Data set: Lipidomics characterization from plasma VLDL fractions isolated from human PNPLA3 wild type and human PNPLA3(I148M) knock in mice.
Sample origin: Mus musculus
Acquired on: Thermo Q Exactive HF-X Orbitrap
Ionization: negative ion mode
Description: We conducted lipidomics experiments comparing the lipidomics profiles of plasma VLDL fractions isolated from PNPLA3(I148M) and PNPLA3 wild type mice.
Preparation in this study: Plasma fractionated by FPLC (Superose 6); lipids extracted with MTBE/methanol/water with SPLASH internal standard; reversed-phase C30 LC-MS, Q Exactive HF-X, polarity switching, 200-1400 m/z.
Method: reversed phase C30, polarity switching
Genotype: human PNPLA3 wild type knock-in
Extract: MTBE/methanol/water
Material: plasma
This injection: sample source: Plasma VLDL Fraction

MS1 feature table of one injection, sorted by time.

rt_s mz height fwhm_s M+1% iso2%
82 236.106 1.1e5 9 - -
82 221.155 8.7e4 8 - -
82 224.895 8.6e4 41 - -
84 347.876 1.3e5 174 - -
84 333.077 9.6e4 8 - -
84 249.007 1.7e5 17 - -
84 248.937 9.6e4 5 - -
84 236.930 9.5e4 10 - -
84 215.051 7.8e4 6 - -
84 235.170 6.0e4 9 - -
85 239.129 2.2e5 9 18 -
85 343.995 6.5e4 26 - -
85 356.075 6.0e4 9 - -
86 317.082 7.6e4 21 - -
87 409.109 1.9e5 8 - -
87 387.288 5.7e4 4 - -
87 245.989 5.3e4 13 - -
88 248.906 2.0e5 10 - -
88 248.941 1.8e5 4 - -
88 249.002 1.7e5 8 - -
88 523.102 1.6e5 7 - -
90 410.112 6.0e4 6 - -
90 455.115 5.4e4 6 - -
91 282.098 1.6e5 10 - -
94 225.796 1.7e5 58 - -
95 278.141 5.5e4 5 - -
96 239.067 7.7e4 14 - -
97 293.140 1.2e5 9 - -
99 224.803 1.2e5 64 - -
100 248.943 2.0e5 18 - -
100 289.088 1.1e5 5 - -
100 224.974 9.2e4 4 - -
101 236.930 1.3e5 14 - -
102 552.943 7.1e4 47 - -
102 272.899 7.6e4 108 - -
102 540.924 5.6e4 7 - -
103 226.966 6.5e4 12 - -
103 280.155 6.0e4 9 - -
105 456.898 6.7e4 12 - -
105 356.888 5.6e4 15 - -
105 446.907 5.5e4 4 - -
106 249.002 1.6e5 9 - -
107 248.949 1.4e5 23 - -
107 204.957 6.8e4 83 - -
107 229.038 5.9e4 8 - -
108 514.922 6.1e4 66 - -
108 249.214 5.8e4 22 - -
110 446.768 5.5e4 45 - -
111 248.938 9.5e4 9 - -
111 236.930 8.6e4 9 - -
111 285.909 5.4e4 12 - -
113 248.945 2.0e5 6 - -
113 249.006 1.8e5 8 - -
114 309.174 9.4e4 9 - -
114 248.827 6.4e4 12 - -
115 217.865 9.8e4 5 - -
116 317.082 5.3e4 8 - -
117 261.121 6.4e4 25 - -
121 235.919 5.6e4 50 - -
122 225.908 1.3e5 152 - -
122 654.826 5.6e4 30 - -
123 249.005 2.0e5 14 - -
123 250.981 7.4e4 47 - -
123 232.932 7.2e4 6 - -
123 486.952 6.5e4 20 - -
124 229.038 6.5e4 4 - -
124 362.876 5.6e4 29 - -
124 356.888 5.3e4 5 - -
125 222.898 1.1e5 90 - -
126 285.909 6.9e4 30 - -
126 237.931 6.2e4 7 - -
126 353.201 5.7e4 5 - -
127 283.192 8.8e4 13 - -
128 421.227 1.1e5 14 - -
128 249.214 7.6e4 11 - -
130 236.930 1.4e5 8 - -
130 446.907 5.3e4 15 - -
132 481.924 6.9e4 147 - -
133 561.878 5.8e4 11 - -
134 230.956 1.0e5 21 - -
134 348.858 6.1e4 7 - -
134 582.909 5.6e4 21 - -
135 239.903 5.3e4 26 - -
135 656.823 6.4e4 7 - -
136 540.924 5.5e4 8 - -
137 247.795 5.3e4 11 - -
138 245.989 5.6e4 21 - -
139 224.972 9.9e4 38 - -
140 844.948 8.8e4 39 - -
140 312.921 5.5e4 30 - -
141 229.037 6.3e4 6 - -
144 249.002 1.9e5 11 - -
144 229.008 7.0e4 172 - -
145 640.811 6.5e4 12 - -
145 248.830 6.2e4 33 - -
145 224.968 5.8e4 7 - -
145 200.919 5.2e4 11 - -
146 588.332 6.8e4 13 - -
146 212.979 5.9e4 49 - -
147 446.906 6.2e4 34 - -
150 226.966 5.9e4 24 - -
151 485.140 6.3e4 10 - -
152 564.332 1.7e5 11 32 -
153 556.872 5.4e4 13 - -
155 264.161 9.6e4 22 - -
155 245.989 6.5e4 12 - -
155 359.903 6.4e4 61 - -
155 256.955 1.1e5 182 - -
158 249.006 2.2e5 30 - -
160 248.950 1.9e5 85 - -
161 247.106 5.6e4 58 - -
162 602.854 5.2e4 13 - -
164 235.919 6.3e4 40 - -
164 610.843 5.7e4 5 - -
164 239.903 5.5e4 22 - -
164 480.961 5.4e4 14 - -
165 348.857 6.8e4 9 - -
165 384.936 5.8e4 29 - -
165 248.938 1.0e5 5 - -
165 794.951 9.3e4 14 - -
165 214.879 5.2e4 14 - -
167 248.731 1.1e5 8 - -
167 249.213 6.9e4 7 - -
167 312.921 5.7e4 17 - -
169 249.964 5.7e4 6 - -
170 514.922 5.7e4 16 - -
170 249.220 5.5e4 7 - -
171 362.876 7.7e4 12 - -
171 250.160 7.4e4 45 - -
171 250.981 7.0e4 12 - -
171 235.933 5.8e4 21 - -
171 301.524 5.6e4 23 - -
172 247.795 5.4e4 11 - -
173 267.919 6.9e4 5 - -
173 640.810 6.6e4 22 - -
173 456.797 6.5e4 23 - -
173 642.809 5.7e4 7 - -
174 239.067 6.1e4 14 - -
175 572.821 5.7e4 6 - -
176 284.943 6.5e4 159 - -
178 224.972 1.0e5 20 - -
178 508.893 5.2e4 62 - -
179 542.854 6.6e4 15 - -
179 226.801 5.7e4 25 - -
181 248.943 2.0e5 12 - -
181 556.872 5.7e4 22 - -
181 249.002 2.0e5 5 - -
181 339.200 1.9e5 18 - -
181 371.877 1.1e5 166 - -
181 586.838 5.7e4 32 - -
183 394.891 7.0e4 7 - -
183 331.973 6.1e4 25 - -
184 224.968 1.0e5 33 - -
186 272.899 6.7e4 9 - -
186 249.119 5.4e4 29 - -
187 378.933 1.7e5 181 - -
188 540.924 6.6e4 22 - -
188 446.906 6.0e4 12 - -
189 248.937 1.1e5 5 - -
189 250.161 6.9e4 31 - -
190 226.966 7.0e4 26 - -
192 248.945 2.2e5 10 - -
192 285.909 5.5e4 36 - -
194 224.972 1.0e5 19 - -
194 390.822 9.6e4 9 - -
194 638.814 5.9e4 27 - -
194 262.990 5.8e4 5 - -
194 574.819 5.4e4 8 - -
195 424.889 1.9e5 109 - -
195 236.929 9.5e4 8 - -
196 244.055 6.8e4 66 - -
196 212.979 6.5e4 24 - -
196 376.068 5.6e4 14 - -
197 225.897 1.7e5 6 - -
197 844.949 7.7e4 140 - -
197 235.919 6.9e4 56 - -
197 590.898 6.6e4 52 - -
197 226.801 5.3e4 44 - -
198 642.807 7.5e4 76 - -
199 282.943 7.3e4 18 - -
201 513.370 1.4e5 9 - -
201 602.854 6.8e4 25 - -
202 641.379 8.3e4 10 - -
202 556.871 6.1e4 25 - -
203 392.820 1.2e5 41 - -
203 227.028 5.4e4 30 - -
204 566.347 1.4e5 12 49 -
204 576.883 8.7e4 12 - -
204 586.838 6.1e4 20 - -
205 265.072 8.6e4 89 - -
205 460.892 5.7e4 83 - -
205 248.830 7.2e4 17 - -
207 357.091 5.6e4 7 - -
208 249.009 1.6e5 16 - -
208 561.878 8.6e4 61 - -
209 548.883 6.1e4 14 - -
210 484.333 1.0e5 8 - -
210 226.966 6.7e4 60 - -
210 486.952 6.6e4 81 - -
211 534.932 6.6e4 19 - -
